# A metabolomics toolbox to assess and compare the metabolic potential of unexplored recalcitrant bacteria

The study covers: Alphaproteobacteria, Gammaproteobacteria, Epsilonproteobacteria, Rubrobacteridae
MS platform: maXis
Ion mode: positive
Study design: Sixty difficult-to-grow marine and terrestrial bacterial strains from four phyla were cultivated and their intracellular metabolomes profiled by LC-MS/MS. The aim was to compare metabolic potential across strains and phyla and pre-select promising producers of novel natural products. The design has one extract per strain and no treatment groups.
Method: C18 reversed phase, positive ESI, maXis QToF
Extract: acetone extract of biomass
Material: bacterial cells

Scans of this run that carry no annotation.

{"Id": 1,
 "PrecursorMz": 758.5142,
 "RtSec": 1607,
 "mz_array": [758.5139,309.2790],
 "intensity_array": [100,4]}

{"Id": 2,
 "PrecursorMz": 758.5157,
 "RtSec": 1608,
 "mz_array": [758.5156,309.2793,310.2843,756.5360],
 "intensity_array": [100,5,1,1]}

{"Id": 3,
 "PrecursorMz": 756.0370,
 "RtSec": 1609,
 "mz_array": [309.2791,310.2832,756.0356,753.5491],
 "intensity_array": [100,20,14,13]}

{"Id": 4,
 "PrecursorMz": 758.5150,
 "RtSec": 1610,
 "mz_array": [758.5153,309.2796,310.2824,756.5329],
 "intensity_array": [100,6,1,1]}

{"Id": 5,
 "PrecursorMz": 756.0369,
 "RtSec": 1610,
 "mz_array": [309.2796,310.2835,756.0386,753.5492],
 "intensity_array": [100,26,8,7]}

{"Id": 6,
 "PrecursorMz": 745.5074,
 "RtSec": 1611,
 "mz_array": [745.5062],
 "intensity_array": [100]}

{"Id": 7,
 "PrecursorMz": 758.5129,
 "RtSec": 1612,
 "mz_array": [758.5128,309.2788,310.2817,756.0337],
 "intensity_array": [100,5,2,1]}

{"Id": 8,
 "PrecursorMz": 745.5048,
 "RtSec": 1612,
 "mz_array": [745.5068,283.2620],
 "intensity_array": [100,4]}

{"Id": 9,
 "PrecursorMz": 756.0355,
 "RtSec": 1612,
 "mz_array": [309.2786,310.2825,756.0391,753.5494],
 "intensity_array": [100,18,15,5]}

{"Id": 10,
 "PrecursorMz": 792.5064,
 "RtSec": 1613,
 "mz_array": [758.5143,759.0165,759.5182,760.0200],
 "intensity_array": [100,81,37,9]}

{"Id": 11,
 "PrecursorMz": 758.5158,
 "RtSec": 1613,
 "mz_array": [758.5146,309.2790,310.2831],
 "intensity_array": [100,7,1]}

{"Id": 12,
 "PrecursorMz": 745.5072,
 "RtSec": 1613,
 "mz_array": [745.5062,309.2803,283.2618],
 "intensity_array": [100,3,2]}

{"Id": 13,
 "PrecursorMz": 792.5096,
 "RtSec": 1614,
 "mz_array": [758.5142,759.0154,759.5178,760.0192,760.5233],
 "intensity_array": [100,86,39,13,5]}

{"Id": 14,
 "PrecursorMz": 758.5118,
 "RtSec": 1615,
 "mz_array": [758.5139,309.2789,310.2819,756.0374],
 "intensity_array": [100,5,2,1]}

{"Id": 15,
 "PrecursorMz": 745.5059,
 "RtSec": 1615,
 "mz_array": [745.5060,283.2632,309.2780],
 "intensity_array": [100,3,3]}

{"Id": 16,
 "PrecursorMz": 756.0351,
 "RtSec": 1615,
 "mz_array": [309.2786,310.2813,753.9991,756.0340,753.4912,754.4943,753.5438],
 "intensity_array": [100,19,11,10,10,8,7]}

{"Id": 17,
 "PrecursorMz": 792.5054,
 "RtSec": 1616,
 "mz_array": [758.5132,759.0159,759.5160,760.0175],
 "intensity_array": [100,78,41,13]}

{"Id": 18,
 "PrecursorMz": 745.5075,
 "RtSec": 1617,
 "mz_array": [745.5056,283.2612,309.2799],
 "intensity_array": [100,2,2]}

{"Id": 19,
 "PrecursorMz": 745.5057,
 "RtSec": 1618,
 "mz_array": [745.5063,309.2789],
 "intensity_array": [100,2]}

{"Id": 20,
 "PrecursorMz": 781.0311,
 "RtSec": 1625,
 "mz_array": [780.5275,781.0300,781.5303,779.5620],
 "intensity_array": [100,89,45,2]}

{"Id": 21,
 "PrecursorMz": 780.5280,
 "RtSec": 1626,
 "mz_array": [780.5263,309.2791],
 "intensity_array": [100,4]}

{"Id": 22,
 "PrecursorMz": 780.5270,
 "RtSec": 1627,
 "mz_array": [780.5270,309.2794,310.2820],
 "intensity_array": [100,2,1]}

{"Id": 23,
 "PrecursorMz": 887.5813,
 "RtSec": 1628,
 "mz_array": [819.5944,820.5974,821.5997],
 "intensity_array": [100,47,11]}

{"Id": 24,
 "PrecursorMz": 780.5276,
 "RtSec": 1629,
 "mz_array": [780.5277,309.2789,778.5518,102.0910],
 "intensity_array": [100,3,1,1]}

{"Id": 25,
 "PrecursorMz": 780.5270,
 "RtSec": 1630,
 "mz_array": [780.5280,309.2792,310.2836,778.0496],
 "intensity_array": [100,4,1,1]}

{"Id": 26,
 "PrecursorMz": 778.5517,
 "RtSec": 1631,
 "mz_array": [309.2787,310.2829],
 "intensity_array": [100,19]}

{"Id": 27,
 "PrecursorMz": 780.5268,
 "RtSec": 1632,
 "mz_array": [780.5267,309.2783,310.2826,778.0508],
 "intensity_array": [100,4,1,1]}

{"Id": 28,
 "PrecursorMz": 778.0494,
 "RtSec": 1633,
 "mz_array": [309.2787,310.2821,778.0460],
 "intensity_array": [100,25,17]}

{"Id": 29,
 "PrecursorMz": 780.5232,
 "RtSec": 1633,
 "mz_array": [780.5261,309.2787,310.2820,778.5511,778.0480],
 "intensity_array": [100,4,1,1,1]}

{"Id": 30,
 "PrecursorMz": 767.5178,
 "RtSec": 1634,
 "mz_array": [767.5187],
 "intensity_array": [100]}

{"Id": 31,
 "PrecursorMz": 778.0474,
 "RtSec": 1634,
 "mz_array": [309.2789,310.2816,778.0490],
 "intensity_array": [100,28,14]}

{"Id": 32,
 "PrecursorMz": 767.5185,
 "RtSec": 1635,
 "mz_array": [767.5192],
 "intensity_array": [100]}

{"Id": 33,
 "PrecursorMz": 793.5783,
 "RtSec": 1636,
 "mz_array": [793.5797,226.9525,90.9766],
 "intensity_array": [100,4,4]}

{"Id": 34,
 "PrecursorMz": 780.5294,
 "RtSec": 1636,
 "mz_array": [780.5280,309.2786,310.2844],
 "intensity_array": [100,4,1]}

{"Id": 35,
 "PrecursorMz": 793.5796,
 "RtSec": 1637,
 "mz_array": [793.5781],
 "intensity_array": [100]}

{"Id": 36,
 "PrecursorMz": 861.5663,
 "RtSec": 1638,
 "mz_array": [793.5798,794.5822,795.5884],
 "intensity_array": [100,49,12]}

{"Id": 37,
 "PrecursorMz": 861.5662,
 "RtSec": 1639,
 "mz_array": [793.5787,794.5829,795.5860],
 "intensity_array": [100,50,12]}

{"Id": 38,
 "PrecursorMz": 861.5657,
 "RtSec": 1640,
 "mz_array": [793.5782,794.5806,795.5830],
 "intensity_array": [100,49,14]}

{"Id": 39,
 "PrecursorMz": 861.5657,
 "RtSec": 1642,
 "mz_array": [793.5781,794.5817,795.5854],
 "intensity_array": [100,47,13]}

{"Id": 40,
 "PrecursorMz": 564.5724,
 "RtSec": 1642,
 "mz_array": [226.9512,90.9766,158.9638,308.2948,294.9380],
 "intensity_array": [100,27,14,8,5]}

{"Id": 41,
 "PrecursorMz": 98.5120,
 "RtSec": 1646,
 "mz_array": [87.0038,72.9369,88.0039,77.9983,97.0095,96.0094,81.9370,82.9965,57.9346,78.9987,55.9338,68.9933,89.0015,59.9299],
 "intensity_array": [100,41,35,28,23,23,20,14,14,13,11,8,7,6]}

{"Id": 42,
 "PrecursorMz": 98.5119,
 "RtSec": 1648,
 "mz_array": [87.0038,72.9367,77.9985,88.0038,97.0095,96.0094,81.9370,55.9340,82.9961,57.9345,78.9988,68.9932,89.0020,86.0062],
 "intensity_array": [100,45,43,22,21,19,19,13,10,8,8,7,6,5]}

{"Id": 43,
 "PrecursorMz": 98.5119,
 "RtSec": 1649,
 "mz_array": [87.0038,72.9368,77.9986,81.9373,96.0090,82.9963,88.0039,97.0096,55.9342,78.9992,68.9934,86.0061,57.9343],
 "intensity_array": [100,38,30,20,15,14,13,10,9,6,5,5,4]}

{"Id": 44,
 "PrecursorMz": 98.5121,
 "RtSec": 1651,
 "mz_array": [87.0038,77.9984,72.9367,82.9963,96.0091,81.9372,88.0040,97.0099,78.9988,68.9936],
 "intensity_array": [100,40,32,20,20,14,10,6,6,4]}

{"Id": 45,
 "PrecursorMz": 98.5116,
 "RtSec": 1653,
 "mz_array": [87.0037,77.9985,72.9367,96.0093,82.9964,81.9371,88.0039,97.0099,86.0061],
 "intensity_array": [100,39,23,18,16,13,12,5,4]}

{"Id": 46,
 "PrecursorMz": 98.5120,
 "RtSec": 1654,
 "mz_array": [87.0037,77.9985,72.9368,96.0093,82.9964,81.9371,88.0040,68.9934,97.0094,86.0063],
 "intensity_array": [100,48,33,25,18,15,8,7,6,4]}

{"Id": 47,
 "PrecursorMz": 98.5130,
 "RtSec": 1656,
 "mz_array": [87.0038,77.9986,72.9369,96.0096,82.9964,81.9372,88.0044,68.9934,55.9342,97.0094],
 "intensity_array": [100,44,29,21,20,15,7,6,6,5]}

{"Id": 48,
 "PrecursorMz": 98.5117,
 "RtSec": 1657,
 "mz_array": [87.0038,77.9985,72.9369,96.0091,82.9961,81.9370,86.0061,88.0042,68.9932,97.0093],
 "intensity_array": [100,40,30,22,19,17,7,7,6,5]}

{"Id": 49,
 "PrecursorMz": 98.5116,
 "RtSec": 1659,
 "mz_array": [87.0038,72.9368,77.9986,81.9371,96.0094,82.9962,55.9342,68.9933,97.0095,88.0043,86.0060],
 "intensity_array": [100,38,33,19,14,11,8,5,4,4,4]}

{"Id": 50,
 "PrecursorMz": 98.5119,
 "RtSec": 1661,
 "mz_array": [87.0039,72.9370,77.9985,96.0095,81.9372,82.9964,55.9343,88.0043],
 "intensity_array": [100,37,32,18,18,14,7,6]}

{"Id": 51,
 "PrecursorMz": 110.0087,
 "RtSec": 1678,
 "mz_array": [87.0038,96.0094,77.9986,81.9374,82.9963,72.9367,99.9483,68.9935,86.0055,88.0039,97.0099],
 "intensity_array": [100,23,21,18,16,12,9,6,6,6,5]}

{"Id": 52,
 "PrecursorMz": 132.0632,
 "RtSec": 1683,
 "mz_array": [132.0655,72.9368,88.0135,113.9638,86.0961,84.0442,78.9969,60.9859,104.0087],
 "intensity_array": [100,16,16,11,9,6,6,6,5]}
